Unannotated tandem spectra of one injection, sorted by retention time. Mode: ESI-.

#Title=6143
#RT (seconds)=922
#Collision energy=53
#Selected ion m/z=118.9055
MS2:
51.8048 → 83
56.3974 → 84
69.1827 → 100
86.0782 → 100
END

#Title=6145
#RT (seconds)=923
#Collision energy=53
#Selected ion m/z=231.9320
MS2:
60.0699 → 75
60.3172 → 82
82.2026 → 80
83.7117 → 100
84.5509 → 76
86.0091 → 93
88.2180 → 94
107.1173 → 96
112.6114 → 87
116.6339 → 97
END

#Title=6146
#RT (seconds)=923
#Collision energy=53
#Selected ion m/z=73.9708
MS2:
64.8458 → 100
END

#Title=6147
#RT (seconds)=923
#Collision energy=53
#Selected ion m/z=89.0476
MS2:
71.0140 → 100
87.0094 → 52
END

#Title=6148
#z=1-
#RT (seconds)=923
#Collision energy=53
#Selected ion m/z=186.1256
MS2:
61.9763 → 18
63.2015 → 17
105.5812 → 23
108.5522 → 22
131.0838 → 100
END

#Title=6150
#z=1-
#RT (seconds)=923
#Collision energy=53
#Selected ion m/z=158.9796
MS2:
59.0137 → 64
71.0141 → 47
73.0296 → 100
78.9902 → 30
104.9876 → 52
132.9823 → 58
END

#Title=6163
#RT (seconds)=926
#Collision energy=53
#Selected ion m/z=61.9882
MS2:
61.9883 → 100
END

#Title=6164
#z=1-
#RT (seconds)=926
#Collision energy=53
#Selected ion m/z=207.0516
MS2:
50.1360 → 65
118.1799 → 85
121.4183 → 100
122.2042 → 89
139.2964 → 77
184.8964 → 81
END

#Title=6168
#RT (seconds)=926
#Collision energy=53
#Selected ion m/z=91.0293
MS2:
85.7404 → 36
91.0295 → 100
END

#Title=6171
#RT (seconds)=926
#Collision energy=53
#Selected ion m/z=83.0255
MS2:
50.4978 → 52
58.3720 → 37
83.0256 → 100
END

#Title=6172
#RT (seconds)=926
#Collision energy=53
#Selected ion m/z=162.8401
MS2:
68.9740 → 76
69.8052 → 82
76.7101 → 83
95.0489 → 93
156.4567 → 100
162.8407 → 92
END

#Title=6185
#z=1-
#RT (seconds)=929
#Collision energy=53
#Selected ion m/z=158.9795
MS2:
51.6275 → 7
62.9312 → 8
70.4116 → 9
79.2559 → 8
84.7266 → 8
102.9898 → 100
103.5788 → 10
124.6614 → 10
130.9848 → 82
135.6292 → 7
END

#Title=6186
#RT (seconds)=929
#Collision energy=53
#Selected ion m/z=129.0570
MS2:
51.6476 → 42
54.4031 → 46
58.2789 → 43
67.1653 → 43
71.6607 → 46
84.9435 → 100
123.7524 → 44
END

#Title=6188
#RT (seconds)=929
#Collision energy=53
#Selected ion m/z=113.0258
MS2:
54.9400 → 8
68.9957 → 100
85.0300 → 12
96.8770 → 10
111.0635 → 9
END

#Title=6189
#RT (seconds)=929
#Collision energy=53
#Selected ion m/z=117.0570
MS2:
71.0499 → 32
91.8928 → 39
99.9269 → 100
117.0571 → 44
END

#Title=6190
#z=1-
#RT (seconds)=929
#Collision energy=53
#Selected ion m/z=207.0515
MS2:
53.0740 → 65
59.3597 → 79
65.4600 → 75
69.5074 → 91
91.9761 → 96
108.5296 → 87
116.7512 → 88
139.2083 → 84
168.6640 → 91
186.6649 → 100
END

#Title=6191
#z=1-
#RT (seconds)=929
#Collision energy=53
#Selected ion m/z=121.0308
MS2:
55.0618 → 20
108.8719 → 18
119.0900 → 19
121.0309 → 100
END

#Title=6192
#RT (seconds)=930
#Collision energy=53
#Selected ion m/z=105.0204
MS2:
76.7388 → 100
77.7914 → 91
84.9638 → 99
90.3636 → 94
END

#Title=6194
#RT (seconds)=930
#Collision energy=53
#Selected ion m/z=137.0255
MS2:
53.1026 → 13
53.5532 → 15
55.6865 → 15
68.1513 → 13
74.3153 → 17
93.0356 → 100
END

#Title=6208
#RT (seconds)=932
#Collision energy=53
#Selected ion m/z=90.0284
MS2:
52.5678 → 4
60.2625 → 4
63.9463 → 4
68.2685 → 4
72.4075 → 4
76.3519 → 4
78.0452 → 4
90.0285 → 100
END

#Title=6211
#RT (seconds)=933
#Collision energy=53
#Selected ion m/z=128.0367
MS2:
50.9343 → 66
73.8976 → 74
88.1264 → 84
91.7678 → 100
END

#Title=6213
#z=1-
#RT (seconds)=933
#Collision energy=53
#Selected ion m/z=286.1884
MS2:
67.0761 → 58
69.9987 → 65
98.8753 → 55
131.0844 → 71
286.1896 → 100
END

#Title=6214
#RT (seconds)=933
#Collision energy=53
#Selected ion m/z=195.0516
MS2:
50.8977 → 57
60.7969 → 80
68.3493 → 72
69.6269 → 68
130.6182 → 89
146.4803 → 87
155.2954 → 76
195.0514 → 100
END

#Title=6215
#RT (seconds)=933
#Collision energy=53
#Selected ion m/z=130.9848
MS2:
75.0566 → 43
85.0666 → 100
102.9900 → 81
116.8796 → 49
END

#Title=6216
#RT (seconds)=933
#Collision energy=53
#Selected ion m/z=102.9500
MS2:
57.0343 → 29
59.0137 → 100
73.0297 → 36
END

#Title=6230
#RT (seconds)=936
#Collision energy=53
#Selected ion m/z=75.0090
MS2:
55.8439 → 6
72.9932 → 8
75.0091 → 100
END

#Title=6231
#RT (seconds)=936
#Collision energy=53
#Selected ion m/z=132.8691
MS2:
56.8883 → 6
72.9269 → 7
78.1277 → 7
80.5181 → 7
105.0220 → 8
132.8692 → 100
END

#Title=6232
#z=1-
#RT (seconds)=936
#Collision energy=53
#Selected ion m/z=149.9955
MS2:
52.3681 → 46
54.4414 → 51
58.4829 → 52
59.6724 → 48
76.8544 → 57
94.7914 → 54
149.9957 → 100
END

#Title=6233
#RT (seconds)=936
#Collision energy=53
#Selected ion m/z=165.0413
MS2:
56.7761 → 69
61.4358 → 81
63.1402 → 86
68.0559 → 82
69.3019 → 100
70.3622 → 83
98.0496 → 82
END

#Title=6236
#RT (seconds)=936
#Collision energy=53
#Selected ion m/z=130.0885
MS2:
61.9883 → 100
77.9730 → 48
122.9505 → 45
130.0883 → 46
END

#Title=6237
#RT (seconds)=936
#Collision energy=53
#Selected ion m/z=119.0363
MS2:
70.7015 → 85
71.5372 → 90
84.3034 → 96
91.3267 → 100
END

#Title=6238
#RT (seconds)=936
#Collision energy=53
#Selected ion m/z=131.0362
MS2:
74.9943 → 47
85.0663 → 57
91.9757 → 36
96.9060 → 32
102.9899 → 100
END

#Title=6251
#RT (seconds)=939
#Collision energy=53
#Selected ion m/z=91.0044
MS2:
58.2372 → 99
60.5234 → 100
70.5209 → 83
74.7755 → 84
END

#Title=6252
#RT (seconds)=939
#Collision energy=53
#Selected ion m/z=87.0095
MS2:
53.8013 → 16
56.5814 → 16
59.2537 → 16
60.9333 → 15
69.3177 → 16
87.0094 → 100
END

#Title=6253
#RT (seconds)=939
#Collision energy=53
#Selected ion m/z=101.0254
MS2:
59.0136 → 80
73.0296 → 100
90.0189 → 37
101.0256 → 91
END

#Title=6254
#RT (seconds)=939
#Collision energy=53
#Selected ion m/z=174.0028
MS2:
61.9884 → 100
68.0799 → 5
87.9940 → 5
150.1741 → 6
END

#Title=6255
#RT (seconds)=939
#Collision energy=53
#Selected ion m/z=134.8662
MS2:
60.0618 → 9
64.9283 → 10
67.0927 → 8
75.0090 → 21
134.8668 → 100
END

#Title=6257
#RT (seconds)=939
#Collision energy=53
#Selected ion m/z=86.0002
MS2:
68.9392 → 31
75.9719 → 31
80.1480 → 29
86.0000 → 100
END

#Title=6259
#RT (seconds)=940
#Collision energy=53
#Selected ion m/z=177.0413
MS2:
57.3332 → 73
63.6586 → 90
63.7835 → 74
64.2700 → 76
64.2856 → 80
72.4350 → 79
94.7003 → 81
104.3664 → 84
150.7695 → 100
END

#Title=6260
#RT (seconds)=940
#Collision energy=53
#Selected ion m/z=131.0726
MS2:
74.9943 → 64
85.0667 → 100
102.9899 → 76
113.8436 → 46
131.0728 → 49
END

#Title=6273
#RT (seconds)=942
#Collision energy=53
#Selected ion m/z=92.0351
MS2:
55.0460 → 6
62.3758 → 6
92.0352 → 100
END

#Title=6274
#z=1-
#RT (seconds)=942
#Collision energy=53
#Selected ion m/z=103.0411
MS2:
57.0344 → 35
59.0137 → 100
60.9486 → 17
73.0297 → 49
103.0411 → 64
END

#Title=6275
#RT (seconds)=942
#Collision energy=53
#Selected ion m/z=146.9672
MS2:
61.9882 → 100
63.0489 → 3
87.9258 → 6
102.9498 → 4
END

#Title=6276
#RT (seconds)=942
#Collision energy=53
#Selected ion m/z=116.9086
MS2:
73.0297 → 41
99.9268 → 100
END

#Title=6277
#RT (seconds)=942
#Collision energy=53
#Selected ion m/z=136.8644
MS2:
66.0488 → 20
93.0355 → 100
122.8345 → 22
136.8641 → 60
END

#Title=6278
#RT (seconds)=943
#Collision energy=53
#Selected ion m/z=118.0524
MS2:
53.2187 → 39
53.8173 → 44
56.7197 → 42
74.0250 → 100
74.7270 → 43
80.7425 → 44
END

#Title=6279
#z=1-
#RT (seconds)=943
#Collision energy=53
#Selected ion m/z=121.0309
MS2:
58.9412 → 60
61.9879 → 56
94.0304 → 100
111.9556 → 60
END

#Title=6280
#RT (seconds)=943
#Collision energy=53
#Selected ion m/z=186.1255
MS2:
51.1696 → 60
54.4516 → 56
96.6570 → 67
102.5273 → 64
103.0937 → 69
119.8540 → 73
168.1160 → 100
177.3005 → 80
END

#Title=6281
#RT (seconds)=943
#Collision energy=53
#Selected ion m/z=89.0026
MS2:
71.0139 → 100
72.9932 → 18
87.0095 → 63
END

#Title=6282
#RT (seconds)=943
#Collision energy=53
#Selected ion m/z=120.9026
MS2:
53.3482 → 71
54.4782 → 71
63.3212 → 75
64.6882 → 91
70.8011 → 99
70.9642 → 100
END

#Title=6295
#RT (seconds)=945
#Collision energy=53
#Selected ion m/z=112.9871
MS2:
51.1723 → 7
53.7122 → 7
57.6313 → 7
68.9958 → 100
82.0511 → 9
85.0303 → 14
92.7580 → 8
END

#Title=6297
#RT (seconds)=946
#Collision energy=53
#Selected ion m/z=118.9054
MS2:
51.5645 → 100
56.9326 → 89
END

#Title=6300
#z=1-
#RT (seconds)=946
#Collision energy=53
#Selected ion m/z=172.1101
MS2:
68.0263 → 17
74.1022 → 20
99.9269 → 20
172.1103 → 100
END

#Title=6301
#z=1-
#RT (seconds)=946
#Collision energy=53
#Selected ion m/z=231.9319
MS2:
99.9269 → 100
105.0970 → 61
162.1079 → 61
219.9532 → 64
END

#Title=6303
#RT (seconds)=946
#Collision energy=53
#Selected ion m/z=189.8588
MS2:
61.9883 → 75
62.0234 → 23
102.8727 → 23
143.8664 → 100
161.8773 → 77
187.9500 → 25
END

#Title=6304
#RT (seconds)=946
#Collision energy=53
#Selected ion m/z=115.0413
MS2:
55.4431 → 76
65.0242 → 100
73.1318 → 87
75.0205 → 96
80.5913 → 95
END

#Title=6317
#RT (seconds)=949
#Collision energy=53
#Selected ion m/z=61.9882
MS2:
61.9883 → 100
END

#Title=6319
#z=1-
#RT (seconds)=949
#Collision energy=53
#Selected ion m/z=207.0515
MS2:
50.7620 → 75
59.8658 → 100
70.3154 → 85
73.0294 → 99
126.3866 → 95
167.8264 → 98
179.2362 → 95
END

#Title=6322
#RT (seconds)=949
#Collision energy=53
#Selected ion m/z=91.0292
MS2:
55.8860 → 21
65.1554 → 24
72.5532 → 29
87.6441 → 23
91.0295 → 100
END

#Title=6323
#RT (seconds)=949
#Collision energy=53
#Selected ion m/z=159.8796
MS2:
120.5075 → 52
141.8695 → 100
149.6835 → 51
END

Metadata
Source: Rattus norvegicus
Acquired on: Thermo Q Exactive Orbitrap
Preparation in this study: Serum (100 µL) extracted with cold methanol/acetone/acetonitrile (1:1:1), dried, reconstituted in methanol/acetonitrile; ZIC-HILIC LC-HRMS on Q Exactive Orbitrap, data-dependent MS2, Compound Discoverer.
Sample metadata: material: serum; time: 3 weeks treatment; health: chronic social isolation (depression model); treatment: vehicle (saline); chromatography: HILIC; SeQuant ZIC-HILIC (150 x 2.1mm,5um)
Data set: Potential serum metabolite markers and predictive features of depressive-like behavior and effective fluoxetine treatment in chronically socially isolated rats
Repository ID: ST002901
